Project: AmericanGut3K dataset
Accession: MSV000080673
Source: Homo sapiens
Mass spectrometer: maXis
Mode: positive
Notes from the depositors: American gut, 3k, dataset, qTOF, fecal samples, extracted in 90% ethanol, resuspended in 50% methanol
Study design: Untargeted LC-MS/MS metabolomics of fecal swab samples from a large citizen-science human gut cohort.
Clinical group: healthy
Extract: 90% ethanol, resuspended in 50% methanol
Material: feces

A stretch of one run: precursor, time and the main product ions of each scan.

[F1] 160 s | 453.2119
m/z:453.2138 relInt:1068, m/z:451.2151 relInt:9999, m/z:393.2106 relInt:1067

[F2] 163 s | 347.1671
m/z:347.1705 relInt:9999, m/z:345.1485 relInt:3457, m/z:337.8700 relInt:859, m/z:308.1540 relInt:673, m/z:306.1794 relInt:765, m/z:301.1234 relInt:998, m/z:288.1079 relInt:765, m/z:284.0101 relInt:696, m/z:275.1520 relInt:673, m/z:217.0765 relInt:765, m/z:215.1318 relInt:788, m/z:211.1046 relInt:812, m/z:187.1436 relInt:1972, m/z:149.0096 relInt:696, m/z:129.1028 relInt:882, m/z:122.9071 relInt:765, m/z:111.0994 relInt:765, m/z:81.0736 relInt:696

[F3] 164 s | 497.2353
m/z:497.2362 relInt:5952, m/z:495.2413 relInt:9999

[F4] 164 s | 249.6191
m/z:233.0710 relInt:2769, m/z:227.1039 relInt:9999, m/z:225.0630 relInt:629, m/z:207.0536 relInt:4050, m/z:205.0925 relInt:3357, m/z:196.0855 relInt:464, m/z:189.0439 relInt:2233, m/z:183.0777 relInt:2304, m/z:182.0414 relInt:464, m/z:181.0407 relInt:711, m/z:174.0766 relInt:435, m/z:163.0283 relInt:2034, m/z:161.0654 relInt:2851, m/z:145.0173 relInt:1228, m/z:139.0515 relInt:1152, m/z:126.0429 relInt:641, m/z:89.0585 relInt:611

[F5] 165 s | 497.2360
m/z:497.2365 relInt:5151, m/z:495.2423 relInt:9999, m/z:437.2331 relInt:493

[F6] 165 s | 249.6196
m/z:233.0696 relInt:2877, m/z:227.1044 relInt:9999, m/z:225.0578 relInt:731, m/z:218.1039 relInt:442, m/z:207.0533 relInt:4456, m/z:205.0917 relInt:2966, m/z:196.0878 relInt:885, m/z:189.0437 relInt:1775, m/z:183.0796 relInt:3032, m/z:181.0361 relInt:455, m/z:174.0741 relInt:1365, m/z:163.0277 relInt:2506, m/z:161.0653 relInt:3384, m/z:152.0605 relInt:557, m/z:148.0581 relInt:596, m/z:145.0215 relInt:647, m/z:139.0511 relInt:545, m/z:89.0576 relInt:423

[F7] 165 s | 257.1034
m/z:257.1022 relInt:9999, m/z:240.1943 relInt:1393, m/z:235.0890 relInt:1101, m/z:227.1065 relInt:1114, m/z:226.0793 relInt:756, m/z:223.0466 relInt:809, m/z:207.0563 relInt:1101, m/z:204.0735 relInt:2281, m/z:182.0589 relInt:1114, m/z:178.9985 relInt:902, m/z:174.0700 relInt:835, m/z:167.0215 relInt:955, m/z:160.0470 relInt:1684, m/z:159.0491 relInt:769, m/z:147.0392 relInt:1976, m/z:138.0331 relInt:1485, m/z:133.0868 relInt:769, m/z:89.0589 relInt:769

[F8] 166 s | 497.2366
m/z:497.2377 relInt:1438, m/z:495.2410 relInt:9999, m/z:437.2361 relInt:1054

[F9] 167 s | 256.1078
m/z:256.1088 relInt:9999, m/z:252.0796 relInt:417, m/z:251.0794 relInt:547, m/z:239.1543 relInt:1367, m/z:233.0635 relInt:690, m/z:227.0978 relInt:1654, m/z:221.0753 relInt:573, m/z:218.1047 relInt:469, m/z:217.0509 relInt:482, m/z:205.0911 relInt:1067, m/z:183.0769 relInt:872, m/z:181.0627 relInt:1159, m/z:167.8813 relInt:560, m/z:161.0641 relInt:1549, m/z:155.0437 relInt:859, m/z:147.0380 relInt:794, m/z:136.0011 relInt:430, m/z:131.0548 relInt:404

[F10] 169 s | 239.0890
m/z:239.0881 relInt:9999, m/z:236.9589 relInt:900, m/z:221.0846 relInt:547, m/z:208.0037 relInt:1383, m/z:192.1180 relInt:579, m/z:178.1302 relInt:1093, m/z:177.9881 relInt:771, m/z:171.0086 relInt:579, m/z:165.0711 relInt:933, m/z:164.0650 relInt:3120, m/z:163.0640 relInt:579, m/z:153.0391 relInt:740, m/z:148.0431 relInt:1158, m/z:147.9951 relInt:740

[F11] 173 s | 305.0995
m/z:305.0998 relInt:9999, m/z:303.1434 relInt:1500, m/z:286.1650 relInt:1053, m/z:274.0562 relInt:789, m/z:260.1081 relInt:921, m/z:225.1022 relInt:684, m/z:220.1387 relInt:684, m/z:209.0583 relInt:579, m/z:201.1051 relInt:605, m/z:197.1028 relInt:947, m/z:189.0454 relInt:579, m/z:186.1582 relInt:1105, m/z:179.1176 relInt:789, m/z:149.0086 relInt:605, m/z:144.0611 relInt:973, m/z:137.0774 relInt:553, m/z:136.0735 relInt:658, m/z:87.0943 relInt:737

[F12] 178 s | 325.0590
m/z:325.0591 relInt:3161, m/z:309.0173 relInt:779, m/z:304.1322 relInt:1158, m/z:290.1942 relInt:757, m/z:285.0688 relInt:1359, m/z:271.0714 relInt:868, m/z:269.0354 relInt:9999, m/z:251.0232 relInt:4143, m/z:235.1006 relInt:757, m/z:233.0138 relInt:1559, m/z:225.0678 relInt:868, m/z:220.1208 relInt:936, m/z:209.0006 relInt:980, m/z:164.0682 relInt:1136, m/z:129.0696 relInt:1069, m/z:123.0493 relInt:1025, m/z:87.0455 relInt:779, m/z:86.0983 relInt:824

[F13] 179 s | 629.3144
m/z:629.3158 relInt:9999, m/z:627.3188 relInt:5507

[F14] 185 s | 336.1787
m/z:315.1588 relInt:2510, m/z:283.1761 relInt:1509, m/z:277.0936 relInt:3491, m/z:251.0806 relInt:3474, m/z:233.0747 relInt:1544, m/z:218.1009 relInt:1789, m/z:207.0531 relInt:1930, m/z:196.0862 relInt:2403, m/z:195.0904 relInt:1421, m/z:188.1029 relInt:3457, m/z:183.0762 relInt:1701, m/z:177.1106 relInt:2106, m/z:166.0920 relInt:1789, m/z:164.0756 relInt:1614, m/z:161.0680 relInt:1561, m/z:133.0855 relInt:2018, m/z:103.0410 relInt:1526, m/z:89.0601 relInt:9999

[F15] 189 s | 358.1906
m/z:351.2043 relInt:3000, m/z:340.2086 relInt:2739, m/z:337.6721 relInt:2524, m/z:329.1893 relInt:1548, m/z:232.1335 relInt:1452, m/z:210.1181 relInt:4738, m/z:207.0555 relInt:1857, m/z:199.1228 relInt:1618, m/z:188.1071 relInt:3166, m/z:177.1138 relInt:7714, m/z:166.0906 relInt:4167, m/z:147.0637 relInt:3310, m/z:144.0780 relInt:4143, m/z:134.0896 relInt:2119, m/z:133.0853 relInt:8832, m/z:103.0378 relInt:1571, m/z:89.0607 relInt:9999, m/z:87.0444 relInt:1523

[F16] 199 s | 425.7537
m/z:417.2445 relInt:1805, m/z:377.0089 relInt:1662, m/z:287.1780 relInt:1223, m/z:276.1559 relInt:1223, m/z:232.1311 relInt:2079, m/z:221.1389 relInt:1437, m/z:210.1169 relInt:2470, m/z:195.0954 relInt:1318, m/z:188.1032 relInt:3847, m/z:177.1112 relInt:3242, m/z:173.0835 relInt:1199, m/z:166.0923 relInt:2031, m/z:144.0776 relInt:2719, m/z:133.0856 relInt:6913, m/z:131.0741 relInt:1294, m/z:103.0400 relInt:1828, m/z:89.0604 relInt:9999, m/z:87.0448 relInt:1199

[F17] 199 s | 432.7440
m/z:425.2308 relInt:2187, m/z:424.2331 relInt:2406, m/z:413.2444 relInt:3813, m/z:295.1710 relInt:1781, m/z:283.1469 relInt:3249, m/z:261.0645 relInt:2656, m/z:254.1404 relInt:1781, m/z:243.1525 relInt:1781, m/z:217.1035 relInt:1687, m/z:210.1183 relInt:4406, m/z:177.1105 relInt:3530, m/z:173.0818 relInt:2219, m/z:144.0781 relInt:2406, m/z:133.0844 relInt:5624, m/z:131.0711 relInt:3000, m/z:103.0372 relInt:4467, m/z:89.0589 relInt:9999, m/z:87.0460 relInt:1999

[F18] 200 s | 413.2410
m/z:413.2397 relInt:1964, m/z:411.2256 relInt:1886, m/z:365.0817 relInt:1240, m/z:287.1358 relInt:1344, m/z:265.1658 relInt:1628, m/z:243.1558 relInt:1911, m/z:206.1151 relInt:1628, m/z:199.1300 relInt:2507, m/z:186.0103 relInt:1240, m/z:177.1135 relInt:6742, m/z:162.0890 relInt:1886, m/z:155.0979 relInt:2015, m/z:133.0849 relInt:9018, m/z:131.0720 relInt:1369, m/z:103.0381 relInt:6074, m/z:102.0668 relInt:2351, m/z:89.0607 relInt:9999, m/z:87.0428 relInt:2661

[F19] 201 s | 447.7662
m/z:439.7552 relInt:1525, m/z:439.2528 relInt:5461, m/z:428.2594 relInt:1831, m/z:265.1651 relInt:921, m/z:255.1493 relInt:844, m/z:233.0714 relInt:866, m/z:232.1303 relInt:2916, m/z:221.1428 relInt:2271, m/z:210.1158 relInt:2007, m/z:188.1034 relInt:3456, m/z:177.1125 relInt:4475, m/z:166.0896 relInt:4794, m/z:144.0790 relInt:4462, m/z:133.0850 relInt:9999, m/z:131.0720 relInt:1184, m/z:124.0788 relInt:1656, m/z:90.0642 relInt:812, m/z:89.0599 relInt:9541

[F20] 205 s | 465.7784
m/z:434.2395 relInt:1639, m/z:272.1533 relInt:1576, m/z:246.9824 relInt:1961, m/z:239.1197 relInt:1672, m/z:210.1128 relInt:2959, m/z:195.0947 relInt:4404, m/z:191.0932 relInt:1865, m/z:177.1108 relInt:6464, m/z:175.1028 relInt:2025, m/z:173.0800 relInt:2668, m/z:166.0894 relInt:2700, m/z:156.0767 relInt:1832, m/z:147.0659 relInt:2251, m/z:134.0875 relInt:1865, m/z:133.0853 relInt:9999, m/z:103.0746 relInt:1736, m/z:103.0412 relInt:5146, m/z:89.0606 relInt:9325

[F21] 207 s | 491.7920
m/z:483.7770 relInt:2012, m/z:483.2734 relInt:4440, m/z:480.8079 relInt:1936, m/z:475.2510 relInt:1575, m/z:433.2115 relInt:1708, m/z:261.1317 relInt:1499, m/z:217.1079 relInt:1632, m/z:216.0774 relInt:1821, m/z:210.1174 relInt:2447, m/z:199.1309 relInt:1650, m/z:193.0506 relInt:2087, m/z:188.1076 relInt:2372, m/z:177.1105 relInt:5371, m/z:166.0914 relInt:4819, m/z:144.0783 relInt:1954, m/z:133.0870 relInt:9315, m/z:89.0591 relInt:9999, m/z:87.0451 relInt:2751

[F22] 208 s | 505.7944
m/z:283.1765 relInt:871, m/z:265.1629 relInt:693, m/z:221.1368 relInt:2229, m/z:210.1190 relInt:3520, m/z:199.1256 relInt:712, m/z:188.1038 relInt:1526, m/z:177.1121 relInt:4138, m/z:175.0970 relInt:1058, m/z:166.0875 relInt:1760, m/z:155.1010 relInt:1077, m/z:144.0774 relInt:2275, m/z:133.0856 relInt:9999, m/z:131.0719 relInt:880, m/z:124.0807 relInt:1067, m/z:90.0634 relInt:740, m/z:89.0608 relInt:9926, m/z:87.0452 relInt:1357, m/z:80.0543 relInt:899

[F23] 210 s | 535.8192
m/z:535.8132 relInt:6342, m/z:528.3233 relInt:2180, m/z:527.8085 relInt:6083, m/z:527.3091 relInt:6523, m/z:525.3290 relInt:1722, m/z:524.8303 relInt:2866, m/z:516.2802 relInt:3261, m/z:276.1525 relInt:1463, m/z:254.1428 relInt:1769, m/z:221.1362 relInt:2042, m/z:210.1178 relInt:4604, m/z:193.0472 relInt:1677, m/z:188.1046 relInt:3200, m/z:177.1115 relInt:5395, m/z:166.0885 relInt:4008, m/z:144.0762 relInt:2286, m/z:133.0862 relInt:9999, m/z:89.0605 relInt:9467

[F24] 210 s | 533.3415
m/z:531.7889 relInt:1421, m/z:531.2878 relInt:2905, m/z:527.8077 relInt:1599, m/z:527.3068 relInt:3542, m/z:525.3293 relInt:1766, m/z:524.8279 relInt:2507, m/z:516.2753 relInt:1808, m/z:254.1401 relInt:1411, m/z:232.1309 relInt:1411, m/z:210.1216 relInt:1526, m/z:188.0977 relInt:1265, m/z:178.1151 relInt:1327, m/z:177.1127 relInt:3772, m/z:166.0919 relInt:1442, m/z:133.0850 relInt:7187, m/z:102.0674 relInt:1076, m/z:90.0651 relInt:982, m/z:89.0600 relInt:9999

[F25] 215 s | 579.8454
m/z:579.8451 relInt:8490, m/z:577.3679 relInt:2054, m/z:571.8312 relInt:2325, m/z:571.3387 relInt:3903, m/z:569.3514 relInt:2700, m/z:568.8541 relInt:3684, m/z:560.8343 relInt:1273, m/z:254.1431 relInt:1307, m/z:232.1317 relInt:1324, m/z:221.1400 relInt:1443, m/z:210.1180 relInt:2885, m/z:193.0480 relInt:1629, m/z:188.1040 relInt:2003, m/z:177.1131 relInt:7367, m/z:166.0891 relInt:2954, m/z:134.0902 relInt:1850, m/z:133.0869 relInt:9999, m/z:89.0596 relInt:5991

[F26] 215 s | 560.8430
m/z:309.1880 relInt:701, m/z:303.1684 relInt:764, m/z:265.1616 relInt:713, m/z:221.1358 relInt:5043, m/z:199.1261 relInt:2127, m/z:193.0531 relInt:688, m/z:188.1067 relInt:777, m/z:186.1174 relInt:790, m/z:177.1116 relInt:5327, m/z:168.1045 relInt:790, m/z:155.1003 relInt:3044, m/z:134.0917 relInt:726, m/z:133.0851 relInt:9643, m/z:131.0694 relInt:2013, m/z:111.0744 relInt:764, m/z:102.0691 relInt:2369, m/z:89.0594 relInt:9999, m/z:87.0433 relInt:994

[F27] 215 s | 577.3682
m/z:577.3756 relInt:1843, m/z:575.8280 relInt:1214, m/z:575.2849 relInt:2451, m/z:574.8128 relInt:1474, m/z:574.3257 relInt:1279, m/z:571.8293 relInt:1518, m/z:571.3284 relInt:3862, m/z:569.8524 relInt:1301, m/z:569.3573 relInt:1714, m/z:568.8540 relInt:2690, m/z:265.1661 relInt:1214, m/z:177.1139 relInt:2342, m/z:175.0961 relInt:2147, m/z:166.0880 relInt:1627, m/z:134.0912 relInt:1454, m/z:133.0877 relInt:9999, m/z:124.0803 relInt:1931, m/z:89.0595 relInt:4772

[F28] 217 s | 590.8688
m/z:590.8633 relInt:2507, m/z:589.3120 relInt:3547, m/z:343.1682 relInt:1155, m/z:265.1591 relInt:1105, m/z:254.1440 relInt:1732, m/z:243.1558 relInt:1997, m/z:221.1378 relInt:3745, m/z:210.1122 relInt:973, m/z:188.1054 relInt:3530, m/z:177.1122 relInt:8183, m/z:166.0891 relInt:1749, m/z:144.0768 relInt:1023, m/z:133.0855 relInt:9999, m/z:123.1185 relInt:973, m/z:90.0617 relInt:973, m/z:89.0606 relInt:9374, m/z:87.0434 relInt:1221, m/z:80.0583 relInt:1122

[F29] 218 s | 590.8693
m/z:590.8674 relInt:1060, m/z:589.3005 relInt:2705, m/z:468.1682 relInt:1389, m/z:321.0169 relInt:1207, m/z:316.1223 relInt:2486, m/z:309.1911 relInt:1334, m/z:296.1495 relInt:1170, m/z:246.9792 relInt:4497, m/z:235.1188 relInt:1133, m/z:221.1405 relInt:1170, m/z:199.1265 relInt:1371, m/z:188.1059 relInt:1115, m/z:177.1121 relInt:3820, m/z:134.0906 relInt:1078, m/z:133.0846 relInt:9999, m/z:131.0003 relInt:1060, m/z:90.0649 relInt:1078, m/z:89.0610 relInt:7148

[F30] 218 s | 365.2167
m/z:348.2104 relInt:684, m/z:347.2022 relInt:2090, m/z:345.6768 relInt:447, m/z:311.2551 relInt:460, m/z:301.1802 relInt:473, m/z:262.1269 relInt:434, m/z:255.0865 relInt:499, m/z:243.0972 relInt:420, m/z:215.1748 relInt:552, m/z:215.1295 relInt:9999, m/z:213.0829 relInt:434, m/z:210.0239 relInt:539, m/z:197.1179 relInt:998, m/z:175.1046 relInt:407, m/z:153.0546 relInt:1064, m/z:107.0506 relInt:801

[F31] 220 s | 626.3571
m/z:626.3492 relInt:3542, m/z:624.3701 relInt:803, m/z:624.0361 relInt:1914, m/z:623.8782 relInt:995, m/z:623.0303 relInt:9999, m/z:615.8566 relInt:464, m/z:541.0051 relInt:856, m/z:476.9922 relInt:410, m/z:289.9438 relInt:785, m/z:243.1432 relInt:442, m/z:221.1380 relInt:1048, m/z:199.1277 relInt:486, m/z:177.1105 relInt:2373, m/z:133.0871 relInt:2600, m/z:124.0828 relInt:446, m/z:89.0598 relInt:3154

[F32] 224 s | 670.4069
m/z:668.8975 relInt:1828, m/z:668.4044 relInt:1711, m/z:667.9025 relInt:3982, m/z:660.3788 relInt:1504, m/z:287.1789 relInt:1622, m/z:265.1707 relInt:1799, m/z:243.1491 relInt:2773, m/z:237.1255 relInt:1504, m/z:221.1409 relInt:6371, m/z:213.1139 relInt:1918, m/z:199.1263 relInt:3156, m/z:177.1127 relInt:7729, m/z:175.0941 relInt:2566, m/z:155.0998 relInt:1534, m/z:133.0863 relInt:9999, m/z:117.0892 relInt:1741, m/z:89.0592 relInt:7167, m/z:87.0434 relInt:1445

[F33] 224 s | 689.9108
m/z:689.9101 relInt:9999, m/z:687.9337 relInt:4807, m/z:687.4321 relInt:8407, m/z:681.3998 relInt:1594, m/z:679.4187 relInt:1825, m/z:678.9217 relInt:3032, m/z:393.2145 relInt:1337, m/z:343.1698 relInt:1825, m/z:221.1374 relInt:1876, m/z:210.1111 relInt:1953, m/z:199.1271 relInt:1388, m/z:178.1058 relInt:1774, m/z:177.1136 relInt:4240, m/z:144.0780 relInt:2313, m/z:142.9402 relInt:1465, m/z:133.0852 relInt:5551, m/z:124.0849 relInt:1697, m/z:89.0604 relInt:8095

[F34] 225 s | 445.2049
m/z:445.2059 relInt:5927, m/z:431.3385 relInt:1232, m/z:430.3309 relInt:9999, m/z:428.3179 relInt:1085, m/z:275.1081 relInt:461, m/z:133.0839 relInt:609, m/z:128.0721 relInt:648, m/z:89.0590 relInt:864

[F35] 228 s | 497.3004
m/z:480.2885 relInt:671, m/z:479.2837 relInt:2719, m/z:391.2303 relInt:480, m/z:347.2055 relInt:1500, m/z:303.1805 relInt:1201, m/z:259.1517 relInt:618, m/z:221.1381 relInt:554, m/z:216.1311 relInt:1025, m/z:215.1285 relInt:9999, m/z:177.1110 relInt:985, m/z:166.0868 relInt:471, m/z:155.0988 relInt:637, m/z:133.0842 relInt:1387, m/z:125.0965 relInt:417, m/z:124.0794 relInt:578, m/z:102.0682 relInt:461, m/z:89.0598 relInt:2240

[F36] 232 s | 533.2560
m/z:533.2579 relInt:9999, m/z:531.2579 relInt:787, m/z:530.2169 relInt:622, m/z:477.2536 relInt:735, m/z:265.1651 relInt:901, m/z:215.1788 relInt:560, m/z:199.1294 relInt:850, m/z:188.1066 relInt:964, m/z:180.1059 relInt:1274, m/z:177.1099 relInt:1327, m/z:166.0927 relInt:695, m/z:155.0973 relInt:1067, m/z:146.0897 relInt:746, m/z:144.0816 relInt:705, m/z:133.0855 relInt:3005, m/z:124.0785 relInt:1067, m/z:102.0701 relInt:611, m/z:89.0599 relInt:2145

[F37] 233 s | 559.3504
m/z:559.3473 relInt:1511, m/z:542.3195 relInt:582, m/z:541.3234 relInt:1837, m/z:524.3150 relInt:635, m/z:523.3104 relInt:1795, m/z:347.2142 relInt:451, m/z:303.1809 relInt:1051, m/z:260.1581 relInt:460, m/z:259.1546 relInt:1167, m/z:216.1308 relInt:1278, m/z:215.1283 relInt:9999, m/z:197.1175 relInt:466, m/z:177.1120 relInt:873, m/z:133.0858 relInt:699, m/z:89.0608 relInt:1423

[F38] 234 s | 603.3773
m/z:603.3788 relInt:2013, m/z:586.3527 relInt:541, m/z:585.3481 relInt:2210, m/z:568.3397 relInt:431, m/z:567.3376 relInt:1248, m/z:347.2092 relInt:479, m/z:303.1788 relInt:1421, m/z:259.1547 relInt:1534, m/z:216.1305 relInt:1034, m/z:215.1283 relInt:9999, m/z:197.1173 relInt:416, m/z:180.1017 relInt:609, m/z:133.0869 relInt:589, m/z:89.0599 relInt:641

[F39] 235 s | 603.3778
m/z:603.3784 relInt:1728, m/z:586.3574 relInt:611, m/z:585.3506 relInt:1556, m/z:568.3378 relInt:527, m/z:567.3382 relInt:1600, m/z:347.2058 relInt:510, m/z:303.1741 relInt:995, m/z:259.1539 relInt:1037, m/z:216.1317 relInt:1306, m/z:215.1278 relInt:9999, m/z:177.1110 relInt:464, m/z:133.0845 relInt:931, m/z:125.0961 relInt:461, m/z:89.0597 relInt:660

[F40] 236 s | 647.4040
m/z:647.4028 relInt:2422, m/z:630.3792 relInt:451, m/z:629.3740 relInt:1699, m/z:611.3626 relInt:1081, m/z:347.2065 relInt:564, m/z:303.1805 relInt:1318, m/z:259.1539 relInt:1792, m/z:216.1339 relInt:964, m/z:215.1286 relInt:9999, m/z:197.1169 relInt:657, m/z:177.1111 relInt:634, m/z:133.0856 relInt:772, m/z:125.0967 relInt:449, m/z:89.0609 relInt:740

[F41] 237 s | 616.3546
m/z:616.3550 relInt:6489, m/z:614.3386 relInt:1835, m/z:613.3562 relInt:1301, m/z:613.3030 relInt:1045, m/z:558.0225 relInt:2051, m/z:539.9883 relInt:1105, m/z:331.9566 relInt:2622, m/z:285.9515 relInt:1262, m/z:267.9437 relInt:2169, m/z:254.1387 relInt:1499, m/z:245.9388 relInt:2978, m/z:243.9366 relInt:1322, m/z:216.1309 relInt:1557, m/z:215.1293 relInt:9999, m/z:205.9228 relInt:1203, m/z:177.1128 relInt:1794, m/z:151.0086 relInt:1183, m/z:134.0900 relInt:1183

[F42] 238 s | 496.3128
m/z:494.2919 relInt:2914, m/z:479.2931 relInt:1614, m/z:417.3658 relInt:1969, m/z:416.3524 relInt:3938, m/z:399.3443 relInt:3387, m/z:398.3408 relInt:9999, m/z:380.3280 relInt:3426, m/z:370.6856 relInt:1929, m/z:330.2094 relInt:2914, m/z:254.1393 relInt:2283, m/z:214.1472 relInt:1812, m/z:204.0711 relInt:1654, m/z:180.0995 relInt:2598, m/z:158.0793 relInt:1929, m/z:149.0609 relInt:1694, m/z:107.0878 relInt:2716, m/z:93.0701 relInt:1969, m/z:76.0191 relInt:1772

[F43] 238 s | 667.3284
m/z:667.3315 relInt:3879, m/z:665.3363 relInt:9999, m/z:665.1158 relInt:412, m/z:607.3152 relInt:466, m/z:185.1158 relInt:433, m/z:168.0992 relInt:412, m/z:114.0510 relInt:401

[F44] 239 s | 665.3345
m/z:665.3401 relInt:9999, m/z:663.3552 relInt:840, m/z:662.8733 relInt:412, m/z:662.3860 relInt:543, m/z:607.3331 relInt:428, m/z:588.4272 relInt:280, m/z:470.0400 relInt:313, m/z:431.3377 relInt:272, m/z:419.2340 relInt:420, m/z:384.2448 relInt:280, m/z:351.0618 relInt:330, m/z:348.0688 relInt:280, m/z:284.2685 relInt:305, m/z:256.2165 relInt:346, m/z:229.1479 relInt:263, m/z:215.1316 relInt:387, m/z:133.0903 relInt:404, m/z:89.0609 relInt:255

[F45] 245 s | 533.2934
m/z:533.2927 relInt:9999, m/z:531.3414 relInt:447, m/z:531.2814 relInt:345, m/z:531.1969 relInt:423, m/z:514.3480 relInt:274, m/z:513.3594 relInt:337, m/z:512.3682 relInt:431, m/z:456.9680 relInt:266, m/z:443.2309 relInt:321, m/z:363.7128 relInt:306, m/z:309.1907 relInt:282, m/z:296.1580 relInt:321, m/z:202.0983 relInt:290, m/z:180.0999 relInt:298, m/z:177.1118 relInt:525, m/z:155.0951 relInt:266, m/z:133.0847 relInt:862, m/z:89.0591 relInt:909

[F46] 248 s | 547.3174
m/z:547.3132 relInt:9999, m/z:455.4048 relInt:229, m/z:425.2629 relInt:377, m/z:424.2569 relInt:452, m/z:423.2490 relInt:834, m/z:302.1870 relInt:313, m/z:301.1842 relInt:1257, m/z:300.1826 relInt:2890, m/z:299.1764 relInt:5629, m/z:298.1671 relInt:278, m/z:271.1412 relInt:253, m/z:269.1235 relInt:229, m/z:243.1557 relInt:248, m/z:211.1211 relInt:402, m/z:199.1335 relInt:1311

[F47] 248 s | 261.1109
m/z:259.2789 relInt:6735, m/z:227.1588 relInt:4080, m/z:223.0345 relInt:4899, m/z:214.2202 relInt:4080, m/z:190.9394 relInt:5103, m/z:186.9907 relInt:9391, m/z:167.0277 relInt:9999, m/z:149.0123 relInt:6327, m/z:123.1175 relInt:4695, m/z:107.0843 relInt:5511, m/z:81.0726 relInt:5511

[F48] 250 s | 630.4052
m/z:630.4036 relInt:4211, m/z:596.3874 relInt:445, m/z:595.3705 relInt:760, m/z:229.1453 relInt:428, m/z:200.1379 relInt:1463, m/z:199.1326 relInt:9999, m/z:133.0862 relInt:754, m/z:89.0606 relInt:687

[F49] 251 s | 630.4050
m/z:630.4077 relInt:3430, m/z:627.4185 relInt:414, m/z:595.3727 relInt:1260, m/z:331.2110 relInt:611, m/z:200.1368 relInt:779, m/z:199.1322 relInt:9999, m/z:133.0866 relInt:998, m/z:89.0612 relInt:774

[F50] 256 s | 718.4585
m/z:718.4504 relInt:5722, m/z:716.4461 relInt:439, m/z:715.4679 relInt:529, m/z:715.2421 relInt:417, m/z:683.4176 relInt:428, m/z:639.3981 relInt:473, m/z:512.6944 relInt:417, m/z:317.1836 relInt:496, m/z:229.1430 relInt:450, m/z:201.1402 relInt:473, m/z:200.1410 relInt:833, m/z:199.1333 relInt:9999, m/z:133.0861 relInt:1926

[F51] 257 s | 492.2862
m/z:492.2861 relInt:9132, m/z:490.3546 relInt:9999, m/z:473.3401 relInt:524, m/z:472.3438 relInt:1885, m/z:431.3327 relInt:2583, m/z:430.3304 relInt:3463, m/z:413.3228 relInt:438, m/z:412.3179 relInt:1070, m/z:384.3027 relInt:497, m/z:357.2755 relInt:405, m/z:273.2242 relInt:1594, m/z:255.2108 relInt:729, m/z:161.1319 relInt:692, m/z:147.1162 relInt:470

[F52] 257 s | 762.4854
m/z:762.4876 relInt:5732, m/z:760.4444 relInt:475, m/z:746.7314 relInt:462, m/z:727.4493 relInt:801, m/z:670.6031 relInt:489, m/z:626.8135 relInt:503, m/z:563.2808 relInt:503, m/z:481.7961 relInt:516, m/z:229.1430 relInt:1128, m/z:201.1386 relInt:774, m/z:200.1346 relInt:829, m/z:199.1341 relInt:9999, m/z:179.1094 relInt:462, m/z:177.1095 relInt:652, m/z:138.0714 relInt:448, m/z:133.0863 relInt:1481, m/z:131.0878 relInt:516, m/z:89.0588 relInt:652

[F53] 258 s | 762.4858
m/z:762.4905 relInt:7460, m/z:760.4597 relInt:627, m/z:760.4122 relInt:493, m/z:759.3964 relInt:1388, m/z:749.8823 relInt:522, m/z:609.1494 relInt:507, m/z:591.3301 relInt:642, m/z:414.9174 relInt:478, m/z:356.1137 relInt:478, m/z:355.2753 relInt:522, m/z:292.8323 relInt:552, m/z:273.0311 relInt:522, m/z:215.1244 relInt:522, m/z:201.1628 relInt:552, m/z:200.1349 relInt:1134, m/z:199.1333 relInt:9999, m/z:133.0838 relInt:1119, m/z:89.0598 relInt:1940

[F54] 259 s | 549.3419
m/z:549.3427 relInt:6855, m/z:547.3305 relInt:3733, m/z:426.2721 relInt:519, m/z:425.2696 relInt:791, m/z:424.2630 relInt:1037, m/z:301.1880 relInt:1280, m/z:300.1822 relInt:9999, m/z:299.1755 relInt:9643, m/z:271.1440 relInt:511, m/z:241.1684 relInt:481, m/z:239.1559 relInt:435, m/z:225.1391 relInt:900, m/z:164.0714 relInt:418

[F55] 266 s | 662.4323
m/z:662.4283 relInt:7968, m/z:660.3676 relInt:455, m/z:660.2048 relInt:437, m/z:659.2203 relInt:510, m/z:645.4036 relInt:1876, m/z:177.1098 relInt:629, m/z:144.1064 relInt:1348, m/z:143.1068 relInt:9999, m/z:89.0623 relInt:619

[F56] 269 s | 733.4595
m/z:733.4569 relInt:2303, m/z:731.3469 relInt:1545, m/z:671.2689 relInt:1180, m/z:649.2092 relInt:1039, m/z:644.0080 relInt:3652, m/z:536.5687 relInt:955, m/z:429.1095 relInt:927, m/z:311.9568 relInt:1236, m/z:269.0087 relInt:955, m/z:246.9856 relInt:955, m/z:245.1709 relInt:955, m/z:243.1625 relInt:1573, m/z:177.1184 relInt:1405, m/z:165.1248 relInt:1124, m/z:144.1116 relInt:1966, m/z:143.1077 relInt:9999, m/z:133.0874 relInt:1405, m/z:89.0607 relInt:1377

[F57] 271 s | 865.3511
m/z:865.3411 relInt:9999, m/z:862.4266 relInt:892, m/z:860.9480 relInt:986, m/z:832.1699 relInt:1174, m/z:805.4422 relInt:798, m/z:799.7478 relInt:1033, m/z:624.3484 relInt:821, m/z:595.3538 relInt:1361, m/z:446.1659 relInt:868, m/z:444.2244 relInt:845, m/z:345.1783 relInt:1385, m/z:301.0438 relInt:798, m/z:195.1186 relInt:845, m/z:187.1379 relInt:868, m/z:177.1066 relInt:939, m/z:177.0518 relInt:1361, m/z:133.0892 relInt:1009, m/z:107.0865 relInt:939

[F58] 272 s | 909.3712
m/z:909.3669 relInt:9999, m/z:907.4656 relInt:1149, m/z:906.9754 relInt:530, m/z:906.4814 relInt:901, m/z:905.4147 relInt:936, m/z:886.1395 relInt:583, m/z:732.1967 relInt:689, m/z:713.3530 relInt:565, m/z:638.2015 relInt:601, m/z:518.9889 relInt:654, m/z:397.1230 relInt:512, m/z:385.1000 relInt:530, m/z:372.2104 relInt:636, m/z:281.1319 relInt:530, m/z:246.1781 relInt:530, m/z:241.1952 relInt:565, m/z:153.0326 relInt:495, m/z:146.9815 relInt:707

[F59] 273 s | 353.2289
m/z:353.2318 relInt:9999, m/z:336.2228 relInt:802, m/z:303.8379 relInt:775, m/z:303.7495 relInt:749, m/z:301.2078 relInt:668, m/z:299.1999 relInt:882, m/z:271.1520 relInt:722, m/z:261.0170 relInt:668, m/z:223.1430 relInt:668, m/z:214.1063 relInt:962, m/z:208.1047 relInt:1177, m/z:205.0392 relInt:695, m/z:202.1454 relInt:775, m/z:192.0784 relInt:668, m/z:141.0894 relInt:1177, m/z:139.0336 relInt:722, m/z:117.0543 relInt:695, m/z:111.0811 relInt:668

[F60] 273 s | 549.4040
m/z:549.4023 relInt:9999, m/z:547.3531 relInt:1021, m/z:545.2932 relInt:601, m/z:495.2348 relInt:555, m/z:477.1787 relInt:646, m/z:468.3150 relInt:630, m/z:369.1829 relInt:586, m/z:299.1718 relInt:571, m/z:273.1918 relInt:751, m/z:254.1414 relInt:630, m/z:245.0875 relInt:555, m/z:229.1128 relInt:586, m/z:187.1514 relInt:615, m/z:175.1193 relInt:676, m/z:159.0840 relInt:601, m/z:134.0896 relInt:586, m/z:133.0871 relInt:586, m/z:121.0647 relInt:571
